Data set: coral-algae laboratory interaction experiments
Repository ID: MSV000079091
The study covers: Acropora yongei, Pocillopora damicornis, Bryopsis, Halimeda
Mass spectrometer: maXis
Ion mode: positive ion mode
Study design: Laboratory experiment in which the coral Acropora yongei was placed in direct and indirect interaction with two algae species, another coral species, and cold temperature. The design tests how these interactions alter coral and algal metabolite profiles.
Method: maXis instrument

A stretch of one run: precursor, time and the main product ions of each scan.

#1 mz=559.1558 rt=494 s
513.2366,"100"
347.1787,"66"
104.1065,"64"
220.9349,"60"
510.2546,"60"
174.0506,"58"
250.9108,"58"
178.1003,"57"
141.1504,"54"
374.3950,"54"
392.9784,"54"
399.2503,"54"
288.9215,"53"
250.9391,"52"
331.2362,"52"
371.2241,"52"
389.2822,"52"
239.0858,"51"
550.3325,"51"
240.9617,"49"
505.5005,"49"
322.8443,"48"
411.3179,"48"
483.2654,"48"
455.7608,"47"
132.1018,"46"
429.3627,"46"
449.8251,"46"
307.9377,"45"
450.8040,"45"
492.2582,"45"
557.3088,"45"
358.1519,"43"
369.0361,"43"
369.0934,"43"
460.2797,"43"

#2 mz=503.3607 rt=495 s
343.1782,"100"
399.8544,"98"
165.0829,"95"
411.6930,"95"
322.8705,"93"
433.2861,"91"
442.7101,"91"
395.9083,"89"
119.0801,"88"
476.3191,"88"
461.0051,"84"
342.8321,"81"
122.9823,"79"
199.0837,"77"
390.8607,"77"
445.2721,"74"
485.3293,"74"
137.0934,"72"
429.8655,"72"
438.8031,"72"
397.1753,"70"
436.0794,"70"
443.1662,"70"
463.0351,"70"
485.3701,"68"
342.8756,"67"
420.6731,"67"
123.1168,"65"
444.1545,"65"
483.3616,"65"
124.0385,"63"
371.1781,"63"
388.8861,"63"
404.8475,"63"
425.1380,"63"
461.2528,"63"

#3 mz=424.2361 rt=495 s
315.1554,"100"
220.9385,"80"
240.9104,"66"
157.1030,"56"
355.1656,"55"
357.1643,"46"
105.0669,"44"
373.1725,"39"
339.2265,"37"
296.1483,"36"
422.1889,"36"
276.1255,"35"
289.2805,"34"
184.0746,"33"
147.1120,"32"
279.0984,"32"
311.1454,"32"
365.1430,"32"
115.0771,"31"
121.0999,"31"
127.0388,"31"
161.1311,"31"
234.0827,"31"
246.9864,"31"
275.0772,"31"
313.1859,"31"
173.0134,"30"
237.0978,"30"
332.2067,"30"
314.8828,"29"
49.9580,"29"
97.0663,"29"
129.0551,"29"
222.0612,"29"
227.0816,"29"
257.2045,"29"

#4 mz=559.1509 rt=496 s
371.8829,"100"
323.1656,"90"
433.7833,"90"
446.8224,"81"
481.1518,"72"
308.9011,"70"
231.1744,"69"
506.3453,"69"
308.9326,"68"
288.9235,"65"
437.3463,"63"
186.0868,"62"
529.6757,"62"
264.2865,"61"
292.2196,"61"
473.3596,"61"
519.0585,"61"
301.1954,"59"
375.9659,"59"
507.0793,"59"
220.9298,"58"
489.3551,"58"
223.9592,"57"
256.8855,"57"
543.3022,"57"
378.8242,"55"
304.1080,"54"
386.1655,"54"
495.1116,"54"
215.0596,"53"
430.7725,"53"
453.3484,"53"
501.3399,"53"
513.9390,"53"

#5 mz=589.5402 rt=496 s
313.2087,"100"
295.1938,"81"
473.3853,"63"
474.4105,"57"
331.2096,"45"
378.6771,"36"
348.9255,"33"
589.5377,"33"
182.0246,"29"
304.8192,"29"
587.2341,"29"
105.0682,"28"
149.0191,"27"
465.3736,"27"
184.0663,"25"
333.2680,"25"
349.2849,"25"
361.1643,"25"
476.3955,"25"
95.0822,"24"
274.9055,"24"
140.9590,"23"
183.1207,"23"
332.7211,"23"
286.3054,"23"
314.2158,"23"
229.1444,"22"
571.3928,"22"
204.1509,"22"
264.2639,"22"
325.2491,"22"
406.2806,"22"
313.2523,"21"
331.1707,"21"
254.1332,"21"
311.0680,"21"

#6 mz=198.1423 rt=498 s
138.9511,"100"
122.0137,"49"
175.9688,"46"
109.1110,"45"
45.9193,"44"
134.9397,"43"
174.9905,"41"
139.9408,"34"
174.9700,"34"
176.9713,"34"
156.9569,"31"
125.9834,"28"
172.0884,"28"
158.9708,"27"
158.0396,"26"
158.9532,"24"
108.9968,"22"
178.0043,"20"
116.9716,"17"

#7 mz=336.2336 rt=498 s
295.1942,"100"
331.2137,"52"
296.1951,"49"
313.2035,"30"
332.2244,"22"
314.2087,"15"
157.0115,"15"
95.0821,"14"
135.0077,"14"
164.9497,"13"
126.0302,"13"
281.2242,"13"
279.2107,"12"
120.9946,"11"
227.1769,"11"
94.0496,"11"
95.8884,"11"
225.1224,"11"
272.8848,"11"
109.0964,"11"
167.0785,"11"
159.0284,"10"
329.8835,"10"
121.0952,"10"
294.1733,"10"
173.0496,"9"
284.2967,"9"
97.0014,"9"
167.1505,"9"
211.0602,"9"
135.0382,"9"
232.9246,"9"
290.9019,"9"
295.2997,"9"
146.0701,"9"
162.9360,"9"

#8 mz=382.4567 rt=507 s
163.9789,"100"
178.0973,"57"
212.9180,"49"
198.1167,"47"
114.1058,"45"
188.9564,"45"
312.1909,"45"
264.2673,"43"
268.1987,"43"
145.9687,"42"
172.1172,"41"
286.3051,"37"
321.2168,"37"
242.1077,"36"
296.1995,"35"
205.1947,"34"
221.1994,"34"
142.0847,"33"
189.0438,"33"
195.0251,"33"
211.0546,"33"
262.2603,"33"
322.2189,"33"
190.9897,"32"
232.9005,"32"
240.2427,"32"
97.0622,"31"
294.3167,"31"
345.2064,"31"
271.3238,"30"
117.0082,"30"
259.0533,"29"
175.0011,"28"
233.9242,"28"
300.8436,"28"
307.3025,"28"

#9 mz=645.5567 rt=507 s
520.5104,"100"
502.4925,"64"
500.4872,"52"
264.2666,"43"
518.4896,"37"
643.2712,"34"
519.4806,"34"
501.4845,"33"
263.2462,"30"
503.4965,"29"
280.2645,"28"
262.2513,"24"
520.7985,"21"
121.1061,"20"
497.7465,"20"
113.0969,"19"
245.2249,"19"
288.1311,"19"
525.7878,"18"
397.2812,"17"
138.0304,"17"
95.0859,"16"
535.2950,"16"
241.0073,"16"
522.4877,"16"
380.8772,"16"
403.4953,"16"
117.0683,"15"
312.8823,"15"
346.2300,"15"
589.5703,"15"
147.1076,"15"
265.2679,"15"
287.3285,"15"
313.2031,"15"
284.2881,"15"

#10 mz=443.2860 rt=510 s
323.2220,"100"
341.2365,"71"
324.2246,"47"
342.2417,"38"
342.2042,"32"
288.1993,"31"
112.9879,"31"
373.8949,"31"
135.1193,"29"
293.9318,"27"
362.0075,"27"
381.2274,"26"
362.9008,"25"
367.2887,"24"
251.1784,"23"
173.1101,"22"
288.1352,"22"
404.7953,"22"
117.0643,"22"
264.2704,"22"
293.7443,"22"
149.1430,"21"
253.9210,"21"
310.8437,"20"
359.1759,"20"
279.2278,"19"
281.1681,"19"
321.7876,"19"
343.2333,"19"
157.0416,"18"
323.3302,"18"
122.0667,"18"
360.2542,"18"
363.3404,"18"
397.2266,"18"
273.8879,"17"

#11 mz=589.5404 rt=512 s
473.3833,"100"
587.2328,"89"
473.3959,"68"
589.5368,"42"
164.9906,"39"
348.1642,"38"
474.4019,"38"
511.2238,"36"
499.7718,"35"
223.0871,"34"
361.1604,"33"
188.1182,"32"
299.2008,"32"
483.2165,"32"
301.2161,"32"
571.4826,"32"
201.1816,"31"
251.1655,"31"
372.2278,"31"
501.4132,"31"
533.2413,"31"
147.0836,"30"
305.2287,"30"
456.4691,"30"
130.1595,"29"
137.0535,"29"
175.1458,"29"
416.3974,"29"
435.2776,"29"
168.0850,"28"
209.0835,"28"
219.0461,"28"
315.2017,"28"
342.1655,"28"
342.1912,"28"
375.2913,"28"

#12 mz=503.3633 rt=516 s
471.3210,"100"
417.4246,"97"
300.9023,"89"
308.3421,"81"
319.1463,"79"
91.0524,"78"
302.8817,"78"
341.3092,"78"
220.0271,"76"
298.1804,"76"
370.1862,"73"
265.0367,"71"
501.4357,"71"
131.0662,"70"
168.0696,"70"
321.2204,"70"
322.8831,"70"
341.2174,"70"
427.4691,"70"
125.0057,"68"
207.0960,"68"
418.2740,"68"
451.2256,"68"
95.0841,"67"
215.0683,"67"
251.2097,"67"
161.1341,"65"
371.1546,"65"
404.2311,"65"
413.1541,"65"
324.8644,"64"
482.4739,"64"
213.1423,"62"
260.9226,"62"
353.8112,"62"
240.0826,"60"

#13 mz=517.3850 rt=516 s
270.3139,"100"
418.4326,"69"
106.9906,"55"
169.1565,"50"
177.1646,"49"
256.2770,"48"
187.0726,"46"
195.1503,"46"
127.0032,"45"
279.2408,"45"
313.1331,"45"
403.8554,"45"
145.1274,"44"
163.9987,"44"
263.1272,"44"
447.8742,"44"
139.0885,"43"
454.7971,"43"
479.2739,"43"
95.0900,"42"
289.2802,"42"
127.1153,"41"
251.0963,"41"
459.2857,"41"
165.0264,"39"
477.1867,"39"
342.8684,"38"
410.8457,"38"
106.9597,"37"
155.1462,"37"
181.1618,"37"
211.0113,"37"
315.1947,"37"
342.1913,"37"
515.3342,"37"
123.1144,"36"

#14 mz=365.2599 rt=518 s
179.1444,"100"
149.0198,"92"
145.9636,"81"
225.1142,"69"
119.0821,"66"
138.0961,"66"
159.1264,"65"
253.1139,"64"
144.9072,"62"
111.0805,"61"
217.8649,"61"
285.1425,"61"
322.8761,"61"
194.9033,"60"
278.9181,"58"
149.0409,"56"
185.1009,"56"
226.9585,"56"
102.9794,"55"
191.1080,"55"
218.0762,"55"
227.0900,"55"
209.0865,"54"
354.2303,"54"
201.0916,"52"
308.2375,"52"
327.2063,"52"
161.1266,"51"
189.0330,"51"
131.0002,"50"
200.9083,"50"
200.9450,"50"
264.2961,"50"
281.1479,"50"
281.8585,"49"
301.8896,"49"

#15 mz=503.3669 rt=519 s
421.8316,"100"
273.2039,"69"
501.3709,"69"
302.8838,"65"
317.2526,"62"
237.0455,"59"
300.9093,"58"
362.8439,"58"
230.9386,"57"
321.1879,"57"
397.2660,"57"
406.1813,"57"
322.8694,"56"
306.1362,"55"
414.3433,"55"
437.2298,"55"
165.0878,"53"
177.0456,"53"
111.1203,"52"
396.8400,"52"
328.8808,"51"
354.1181,"51"
341.2367,"50"
472.3294,"50"
192.9596,"49"
422.8081,"49"
342.1253,"48"
405.0111,"48"
441.3177,"48"
457.3067,"48"
471.2990,"47"
265.2765,"45"
471.3348,"45"
178.8890,"44"
256.2612,"44"
375.8503,"44"

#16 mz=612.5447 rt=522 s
297.2120,"100"
195.1716,"71"
298.2126,"64"
109.1048,"62"
610.5132,"59"
135.0453,"58"
485.8602,"58"
165.1286,"57"
173.1256,"57"
465.1805,"56"
125.1302,"52"
177.0799,"52"
349.6537,"52"
548.8123,"52"
115.0359,"51"
253.0706,"48"
263.2079,"48"
610.4933,"48"
177.1650,"47"
219.1639,"47"
313.1965,"47"
440.2281,"47"
184.0743,"46"
289.9298,"46"
286.3255,"45"
398.1422,"45"
350.6693,"44"
365.1653,"44"
198.2483,"43"
262.9016,"43"
507.0881,"42"
528.2900,"42"
533.5721,"42"
97.0975,"41"
201.0520,"40"
267.2067,"40"

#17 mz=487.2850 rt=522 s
199.1311,"100"
321.2027,"100"
315.1588,"94"
207.1389,"87"
222.9180,"82"
348.1559,"79"
361.1646,"77"
334.2169,"73"
365.1497,"72"
183.1018,"70"
384.1831,"70"
101.0915,"68"
350.8983,"68"
145.0484,"66"
195.9678,"66"
343.1852,"66"
371.8708,"65"
394.8376,"65"
401.6928,"65"
163.1418,"61"
351.2578,"61"
172.0052,"59"
324.2100,"59"
329.0862,"59"
332.3295,"59"
392.8596,"59"
484.3494,"59"
229.0781,"58"
188.1156,"56"
422.8162,"56"
280.8112,"55"
370.8560,"55"
288.9286,"54"
340.2705,"54"
446.8482,"54"
448.6699,"54"

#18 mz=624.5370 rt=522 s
197.1385,"100"
622.5118,"86"
279.1113,"74"
379.8425,"69"
107.0866,"64"
131.0871,"63"
368.2750,"63"
454.7675,"63"
403.3282,"60"
187.1542,"59"
204.1480,"59"
264.1991,"59"
545.3059,"59"
173.1283,"57"
278.2682,"57"
105.0702,"56"
189.1268,"56"
221.1375,"56"
350.2599,"56"
622.8613,"56"
133.1045,"55"
373.2336,"55"
144.0969,"54"
185.1306,"54"
271.1897,"54"
106.0098,"53"
179.1816,"53"
189.1724,"52"
299.2044,"52"
425.8552,"52"
158.9634,"51"
159.1153,"51"
357.2452,"51"
298.2285,"49"
371.2734,"49"
109.0592,"48"

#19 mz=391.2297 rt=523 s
289.1483,"100"
313.1502,"50"
275.1197,"34"
181.1511,"28"
307.1719,"28"
185.0818,"25"
311.6606,"25"
316.1595,"25"
258.9256,"23"
289.1043,"23"
193.1694,"22"
298.9980,"22"
190.1362,"22"
155.9446,"22"
240.1780,"22"
314.1489,"21"
211.0621,"20"
333.2470,"20"
147.0282,"19"
303.8929,"19"
119.0170,"19"
194.0547,"19"
311.0748,"19"
147.0764,"19"
199.1114,"19"
223.1257,"19"
266.1205,"19"
271.1314,"19"
284.2131,"19"
290.1440,"19"
315.1592,"19"
389.2632,"19"
260.1428,"18"
261.7872,"18"
191.1849,"18"
307.2433,"18"

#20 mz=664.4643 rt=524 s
661.5722,"100"
554.8043,"71"
184.0905,"65"
249.1090,"64"
291.2855,"61"
387.6983,"61"
460.3558,"60"
606.4127,"60"
557.8008,"59"
179.1017,"58"
569.7682,"58"
492.1693,"56"
650.7305,"56"
451.2593,"55"
523.4542,"54"
542.4587,"52"
603.4297,"52"
661.2614,"52"
265.9730,"51"
267.2098,"51"
381.3318,"51"
586.5865,"51"
357.3353,"50"
411.4544,"49"
487.2854,"49"
540.4786,"49"
178.0788,"48"
319.2280,"48"
475.1128,"48"
519.2167,"48"
547.4435,"48"
532.7778,"46"
314.8735,"45"
593.8561,"45"
363.2566,"44"
437.8492,"44"

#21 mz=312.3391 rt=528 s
223.1109,"100"
182.9377,"98"
310.3072,"97"
124.0095,"73"
271.0783,"73"
211.0546,"71"
58.0596,"68"
217.2753,"68"
217.9616,"66"
167.0426,"64"
112.9913,"63"
121.0865,"61"
198.0188,"61"
190.9073,"59"
244.1351,"59"
179.0910,"58"
180.0049,"56"
197.9097,"49"
271.1601,"49"
202.9594,"46"
223.0723,"42"
97.1033,"41"
263.8727,"19"

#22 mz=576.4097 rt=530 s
392.8482,"100"
379.2308,"75"
226.9737,"73"
394.8763,"70"
194.0826,"68"
367.2621,"67"
288.9052,"66"
438.8513,"66"
188.0994,"64"
235.1333,"64"
158.9636,"63"
377.2163,"63"
461.8592,"62"
574.4961,"60"
406.8216,"59"
437.2176,"58"
560.3826,"58"
233.0860,"56"
408.2308,"55"
471.2772,"53"
231.0355,"52"
493.3351,"52"
308.9118,"51"
439.2571,"51"
441.1343,"51"
447.3363,"51"
574.4435,"51"
167.1842,"49"
256.1417,"49"
391.3124,"49"
414.8294,"49"
573.5386,"49"
107.0647,"48"
227.1774,"48"
293.1416,"48"
489.3369,"48"

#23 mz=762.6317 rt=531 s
184.0741,"100"
185.0755,"30"
522.6096,"29"
293.2573,"25"
424.8773,"25"
45.0050,"23"
760.4095,"22"
303.1140,"21"
257.0769,"20"
468.1660,"20"
566.2103,"20"
760.6014,"20"
335.2066,"20"
341.2949,"20"
403.3446,"20"
759.5106,"20"
283.1185,"19"
75.9962,"18"
431.1690,"18"
345.7797,"17"
433.2316,"17"
694.5198,"17"
722.0286,"17"
223.0815,"17"
225.1263,"17"
678.6615,"16"
270.8888,"16"
381.2973,"16"
587.3243,"16"
124.9991,"15"
544.8933,"15"
646.3970,"15"
515.3331,"15"
744.5276,"15"
445.3872,"14"
733.4099,"14"

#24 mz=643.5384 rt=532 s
518.4833,"100"
520.5077,"85"
502.4998,"74"
262.2547,"73"
500.4764,"66"
519.5010,"54"
501.4772,"52"
263.2555,"47"
523.5390,"44"
522.5159,"42"
264.2726,"41"
107.0832,"40"
137.1281,"39"
366.2870,"39"
105.0661,"38"
518.1755,"37"
216.1398,"37"
315.1172,"35"
391.8515,"35"
126.0259,"34"
211.1385,"34"
500.5476,"34"
259.1113,"34"
640.5485,"33"
456.2104,"32"
576.8833,"32"
277.2080,"32"
267.2067,"31"
317.1251,"31"
247.0736,"30"
523.7028,"30"
640.3699,"30"
201.1282,"30"
559.3895,"30"
333.2448,"29"
345.1438,"29"

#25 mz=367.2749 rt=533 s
355.2032,"100"
123.1010,"79"
300.8887,"76"
229.0897,"74"
254.1137,"74"
129.0796,"66"
187.0995,"63"
181.1474,"60"
272.1396,"60"
306.1913,"59"
271.1351,"57"
191.1544,"56"
110.0579,"54"
279.1407,"54"
301.8752,"54"
180.1467,"53"
248.1024,"51"
274.2526,"50"
315.1624,"50"
170.9556,"46"
223.0868,"44"
212.9185,"38"
279.1009,"38"
282.8669,"37"
109.0340,"34"
363.2182,"29"
262.2278,"26"

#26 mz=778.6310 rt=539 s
184.0735,"100"
522.5991,"11"
776.5847,"10"
460.7386,"7"
96.8701,"7"
523.6119,"7"
657.4562,"7"
695.5026,"7"
573.8174,"6"
135.8247,"6"
185.0768,"6"
391.2914,"6"
324.2664,"6"
262.0504,"5"
438.2310,"5"
675.7357,"5"
391.3059,"5"
433.3458,"5"
123.0788,"5"
497.9854,"5"
544.5107,"5"
215.1319,"5"
414.9331,"5"
463.3505,"5"
665.4845,"5"
363.2784,"5"
374.2589,"5"
377.3114,"5"
258.2685,"5"
465.0162,"5"
693.9967,"5"
104.1081,"5"
186.0863,"5"
536.3776,"5"
321.7044,"5"
776.6610,"5"

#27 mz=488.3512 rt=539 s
308.9001,"100"
486.5164,"64"
352.2525,"38"
406.9368,"38"
444.3749,"37"
486.2533,"35"
262.8912,"35"
406.1911,"35"
280.9038,"34"
485.8194,"34"
285.1215,"33"
153.1586,"31"
485.2849,"31"
300.8842,"30"
439.8348,"30"
445.2527,"30"
485.3900,"30"
240.9268,"29"
324.2270,"29"
338.8115,"28"
441.2412,"28"
322.8394,"28"
373.2749,"28"
380.8612,"28"
253.1129,"27"
323.2201,"27"
349.2141,"27"
389.3041,"27"
288.9278,"26"
427.2625,"26"
135.1142,"25"
336.2290,"25"
432.3530,"25"
348.9021,"23"
471.3099,"23"
330.8915,"22"

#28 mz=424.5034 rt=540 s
214.2439,"100"
355.2655,"98"
172.1199,"91"
111.0448,"83"
220.9406,"83"
228.2722,"78"
246.0963,"77"
343.2108,"77"
170.9662,"75"
238.0444,"73"
224.9649,"70"
240.9277,"70"
224.8904,"69"
401.1708,"69"
342.8868,"67"
360.8468,"67"
200.2296,"66"
272.1170,"66"
262.9112,"63"
418.2618,"61"
257.8709,"59"
317.2807,"59"
124.9390,"58"
244.8780,"58"
191.0447,"56"
270.3129,"56"
330.8739,"56"
136.9379,"55"
302.1209,"55"
330.9029,"55"
142.0279,"53"
309.9117,"53"
349.2633,"53"
385.1813,"52"
222.9089,"50"
339.1857,"48"

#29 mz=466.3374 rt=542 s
407.1979,"100"
116.0791,"93"
155.0128,"88"
189.1629,"82"
279.1019,"80"
355.2421,"80"
464.3060,"75"
464.3433,"75"
451.4082,"73"
464.2599,"71"
95.0882,"68"
347.2716,"66"
209.0754,"62"
449.2395,"61"
388.1692,"59"
425.1301,"59"
294.3073,"57"
329.0977,"57"
463.3607,"57"
265.9541,"55"
329.2528,"55"
420.3595,"55"
443.8239,"55"
410.8385,"52"
463.2879,"52"
226.9439,"48"
448.3255,"48"
392.2892,"46"
447.3031,"46"

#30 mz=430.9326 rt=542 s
226.9532,"100"
158.9631,"51"
429.3125,"34"
145.1133,"27"
163.1116,"25"
135.0548,"24"
349.3087,"23"
184.0666,"23"
259.0926,"22"
187.0648,"22"
227.0817,"22"
311.3456,"20"
325.2031,"20"
410.2423,"20"
320.2799,"20"
361.2632,"20"
148.0815,"19"
211.2487,"19"
322.8586,"19"
300.8916,"18"
321.1392,"18"
310.1259,"18"
387.9616,"18"
428.2720,"17"
363.3067,"17"
367.2511,"17"
393.0772,"17"
278.9159,"16"
168.1730,"16"
289.2064,"15"
315.1495,"15"
301.2410,"14"
332.8710,"14"
408.6974,"14"
338.8444,"13"
373.1461,"13"

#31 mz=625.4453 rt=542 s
288.9278,"100"
391.2581,"48"
149.1081,"33"
239.1809,"30"
193.1146,"29"
203.1951,"29"
230.0968,"29"
173.1333,"28"
396.2647,"28"
218.9230,"27"
175.1594,"26"
302.2184,"26"
157.1017,"26"
267.1227,"26"
196.1296,"25"
119.0889,"25"
183.1103,"25"
311.2182,"25"
223.1619,"24"
235.1549,"24"
332.8994,"24"
371.2205,"24"
107.0834,"24"
169.0948,"24"
242.0897,"24"
261.1738,"24"
273.1674,"24"
349.2492,"24"
573.2535,"24"
199.1456,"23"
203.1667,"23"
204.1768,"23"
299.1603,"23"
355.1596,"23"
135.1218,"23"
435.4032,"23"

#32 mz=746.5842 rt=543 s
709.3866,"100"
184.0764,"67"
447.3792,"63"
445.3489,"59"
123.0769,"57"
743.6275,"54"
132.1081,"52"
107.0831,"51"
405.2751,"46"
127.0771,"45"
333.2072,"44"
744.5859,"43"
305.2080,"42"
421.3334,"42"
564.7866,"42"
685.5046,"41"
231.2105,"40"
346.3822,"39"
579.0891,"39"
583.4319,"39"
634.6969,"39"
119.9777,"38"
226.0697,"38"
421.3620,"38"
606.5450,"38"
407.3471,"37"
575.4776,"37"
614.5183,"37"
233.1282,"36"
242.0583,"36"
575.5396,"36"
577.5399,"36"
657.0145,"36"
277.0755,"35"
569.7730,"35"
313.1648,"34"

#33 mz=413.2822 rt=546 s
341.1826,"100"
301.1422,"35"
189.0115,"32"
150.0204,"31"
184.0686,"25"
189.0873,"25"
171.0061,"24"
117.0704,"24"
343.1329,"24"
140.9521,"23"
361.1824,"23"
325.3452,"22"
98.9754,"21"
302.1550,"21"
410.4616,"21"
121.0623,"20"
300.9086,"20"
306.8700,"20"
119.0233,"20"
187.1348,"20"
353.0742,"20"
165.1334,"19"
64.8901,"19"
105.0027,"18"
233.0428,"18"
127.0298,"17"
226.9520,"17"
322.8754,"17"
95.0840,"17"
160.9900,"16"
171.1064,"15"
278.9048,"15"
306.0729,"15"
131.0045,"14"
308.3136,"14"
345.1394,"14"

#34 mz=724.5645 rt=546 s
257.2251,"100"
252.2279,"90"
413.2641,"77"
526.4519,"75"
544.4677,"57"
253.2355,"53"
366.3029,"45"
145.0984,"45"
292.2673,"44"
527.4541,"39"
179.1804,"37"
293.2719,"35"
508.4483,"35"
590.4828,"33"
406.3237,"32"
128.1505,"31"
348.2888,"31"
401.2816,"31"
249.2059,"30"
385.3875,"30"
444.4088,"30"
559.3271,"30"
509.4370,"29"
255.2083,"28"
336.1309,"28"
337.2326,"28"
244.2901,"28"
245.2224,"28"
294.2379,"27"
502.8694,"27"
722.5073,"26"
275.2244,"26"
276.2312,"26"
276.2614,"26"
125.0922,"25"
174.1549,"25"

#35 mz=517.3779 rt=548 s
342.2317,"100"
499.3248,"74"
449.2435,"73"
451.3651,"69"
183.1340,"65"
288.0538,"64"
452.4103,"64"
283.0311,"62"
341.2430,"62"
452.4041,"62"
270.3142,"61"
371.1353,"59"
382.8269,"59"
454.8012,"58"
257.0892,"56"
470.4050,"56"
353.1345,"55"
179.1336,"52"
243.0305,"52"
515.5309,"52"
255.1642,"51"
433.0199,"51"
515.4346,"51"
403.3320,"50"
189.1149,"49"
209.9613,"49"
173.1255,"48"
207.1338,"48"
261.2310,"48"
452.4448,"48"
499.3763,"48"
139.1189,"47"
377.3007,"47"
285.0819,"45"
316.8558,"45"
384.8457,"45"

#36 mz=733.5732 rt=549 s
522.5943,"100"
184.0702,"76"
226.9551,"57"
545.9786,"43"
643.3710,"43"
380.8539,"37"
190.9126,"35"
403.1241,"35"
590.2416,"35"
128.0538,"34"
231.0712,"34"
415.3590,"34"
533.3739,"33"
379.3267,"32"
567.7429,"32"
158.9607,"31"
363.3055,"30"
585.4548,"30"
151.0304,"29"
185.0816,"29"
377.2991,"29"
523.5988,"29"
330.1976,"29"
407.3225,"29"
293.2770,"28"
417.8914,"28"
499.9269,"28"
505.4053,"28"
650.5928,"28"
676.6517,"28"
418.7412,"27"
169.0270,"26"
455.1019,"26"
487.4341,"26"
689.4501,"26"
693.3973,"26"

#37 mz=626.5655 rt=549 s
284.1894,"100"
283.1880,"91"
261.9736,"76"
224.1602,"67"
145.1008,"64"
252.2599,"61"
322.8613,"60"
213.1014,"59"
417.1317,"56"
623.6496,"56"
172.1118,"55"
216.9235,"55"
226.9686,"55"
254.2088,"55"
217.1197,"54"
151.9652,"53"
181.1535,"53"
339.0499,"53"
196.0621,"52"
209.1149,"52"
267.2778,"52"
373.1870,"52"
522.3514,"52"
517.1071,"51"
158.9658,"49"
398.8600,"49"
231.0530,"48"
501.7601,"48"
583.3112,"48"
140.1526,"47"
541.2317,"47"
173.0731,"46"
479.3297,"46"
288.9197,"45"
243.0581,"44"
301.1433,"44"

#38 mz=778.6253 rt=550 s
184.0731,"100"
413.2791,"13"
522.5944,"13"
778.6226,"12"
185.0723,"10"
420.8557,"10"
401.2144,"10"
189.0957,"10"
667.2205,"10"
157.0962,"9"
391.3317,"9"
222.1022,"9"
458.8407,"9"
523.6285,"9"
414.2416,"8"
198.1670,"8"
238.0750,"8"
242.9343,"8"
744.5388,"8"
744.5844,"8"
146.9820,"8"
210.0937,"8"
776.6846,"8"
722.4600,"7"
762.5917,"7"
463.3527,"7"
524.5853,"7"
536.3953,"7"
550.3732,"7"
687.4837,"7"
53.0065,"7"
199.8892,"7"
280.2615,"7"
775.9035,"7"
776.3743,"7"
211.1036,"7"

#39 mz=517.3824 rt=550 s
177.1750,"100"
104.9967,"97"
270.3079,"91"
242.9312,"88"
438.8647,"83"
195.1557,"82"
70.9284,"80"
163.0832,"80"
449.2770,"80"
181.9681,"77"
381.2966,"77"
109.1027,"74"
153.1318,"74"
382.8472,"72"
447.3249,"72"
194.1598,"71"
371.2654,"71"
123.1186,"69"
382.3184,"68"
245.2298,"66"
247.1296,"66"
233.2160,"65"
261.2534,"65"
449.2171,"65"
122.9820,"63"
150.0547,"62"
452.3916,"62"
159.0937,"60"
226.9523,"60"
251.2011,"60"
251.2394,"60"
434.7384,"60"
485.3296,"60"
209.1093,"58"
161.1290,"57"
378.3362,"57"

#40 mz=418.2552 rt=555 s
341.1783,"100"
279.9090,"38"
302.8990,"36"
155.0817,"34"
129.9894,"32"
172.1329,"31"
159.9626,"30"
164.1158,"29"
172.1068,"29"
373.1913,"29"
131.0707,"28"
171.0260,"28"
259.2072,"28"
265.1824,"28"
315.1770,"28"
374.3098,"28"
416.2555,"28"
305.1350,"26"
325.8624,"26"
193.8581,"26"
205.0438,"26"
329.6815,"26"
399.8426,"26"
120.0909,"25"
367.1740,"25"
127.0256,"25"
416.3285,"25"
317.1745,"24"
342.8831,"23"
352.1825,"23"
187.1433,"23"
322.8759,"22"
163.1417,"21"
195.0975,"21"
345.1695,"21"
303.2382,"21"
